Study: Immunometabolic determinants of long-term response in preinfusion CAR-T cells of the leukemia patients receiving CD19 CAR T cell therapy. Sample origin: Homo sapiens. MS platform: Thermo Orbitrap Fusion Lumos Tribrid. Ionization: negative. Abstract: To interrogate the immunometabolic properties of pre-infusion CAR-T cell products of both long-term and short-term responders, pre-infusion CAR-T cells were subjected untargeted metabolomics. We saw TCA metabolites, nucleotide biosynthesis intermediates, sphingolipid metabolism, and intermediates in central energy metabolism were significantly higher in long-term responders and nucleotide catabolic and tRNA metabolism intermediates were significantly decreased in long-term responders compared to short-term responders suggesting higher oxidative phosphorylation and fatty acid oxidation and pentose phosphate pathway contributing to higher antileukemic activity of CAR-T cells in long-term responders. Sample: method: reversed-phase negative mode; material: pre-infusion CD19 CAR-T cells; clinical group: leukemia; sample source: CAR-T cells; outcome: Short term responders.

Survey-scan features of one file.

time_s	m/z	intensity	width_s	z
698	282.982	5.1e4	6	-
698	245.004	7.4e4	19	-
698	779.015	7.1e4	11	-
698	635.016	7.0e4	14	-
698	568.987	6.3e4	6	-
698	201.908	6.2e4	5	-
698	307.195	6.0e4	6	-
698	719.014	5.9e4	18	-
698	825.037	5.6e4	9	-
698	379.216	5.4e4	8	-
698	645.022	5.1e4	11	-
698	225.000	5.1e4	12	-
698	221.004	4.3e4	10	-
699	566.990	6.7e4	20	-
699	588.993	5.4e4	18	-
699	847.038	4.7e4	6	-
700	577.013	6.7e4	3	-
700	655.003	5.5e4	17	-
701	202.044	2.6e5	9	-
701	202.022	2.1e5	3	-
701	202.132	9.4e4	6	-
701	543.030	5.2e4	6	-
702	751.021	7.8e4	8	-
702	191.108	5.9e4	46	-
702	379.021	5.8e4	12	-
702	629.027	7.6e4	14	-
702	558.984	5.1e4	14	-
703	579.010	7.9e4	8	-
703	577.033	6.9e4	5	-
703	590.990	5.6e4	17	-
703	574.997	6.5e4	15	-
703	457.033	5.7e4	3	-
703	140.997	5.6e4	6	-
704	600.994	9.0e4	11	-
704	554.990	6.6e4	3	-
704	307.020	5.0e4	4	-
705	267.007	1.1e5	16	-
705	567.011	8.8e4	10	-
705	622.997	7.1e4	20	-
705	202.119	3.2e5	3	-
705	441.019	1.3e5	12	-
705	631.005	9.0e4	10	-
706	202.004	2.4e5	4	-
706	231.006	1.1e5	10	-
706	258.982	9.3e4	10	-
706	575.017	8.9e4	3	-
706	161.011	2.9e5	9	-
706	208.984	2.9e5	13	-
706	178.292	2.7e5	11	-
706	318.984	2.5e5	12	-
706	363.009	2.5e5	13	-
706	229.901	2.3e5	25	-
706	355.003	1.8e5	13	-
706	545.007	1.7e5	13	-
706	561.001	1.6e5	3	-
706	206.987	1.6e5	4	-
706	232.985	1.5e5	4	-
706	185.912	1.5e5	22	-
706	202.992	1.4e5	7	-
706	178.994	1.3e5	16	-
706	159.008	1.3e5	9	-
706	597.000	1.2e5	4	-
706	467.035	1.1e5	10	-
706	562.997	1.0e5	8	-
707	180.976	2.6e5	9	-
707	210.986	2.1e5	7	-
707	443.016	1.8e5	13	-
707	222.984	1.8e5	7	-
707	567.031	1.1e5	7	-
707	168.993	9.5e4	5	-
707	379.022	8.5e4	4	-
707	307.002	3.1e5	14	-
707	186.983	2.9e5	13	-
707	367.003	2.8e5	14	-
707	413.006	2.6e5	13	-
707	331.002	2.2e5	14	-
707	201.000	2.0e5	13	-
707	306.984	1.8e5	12	-
707	289.011	1.7e5	17	-
707	362.992	1.6e5	12	-
707	216.854	1.6e5	12	-
707	345.000	1.6e5	14	-
707	238.981	1.5e5	8	-
707	135.971	1.4e5	7	-
707	641.010	1.3e5	3	-
707	320.982	1.3e5	6	-
707	353.024	1.2e5	12	-
707	475.023	1.2e5	18	-
707	146.000	1.2e5	6	-
707	313.011	1.2e5	17	-
707	330.984	1.2e5	6	-
707	331.022	1.1e5	6	-
707	369.017	1.0e5	3	-
707	126.905	9.5e4	11	-
707	377.024	8.9e4	5	-
708	336.994	3.4e5	13	-
708	332.999	3.3e5	13	-
708	410.163	3.3e5	6	-
708	389.007	3.1e5	14	-
708	274.996	3.0e5	13	-
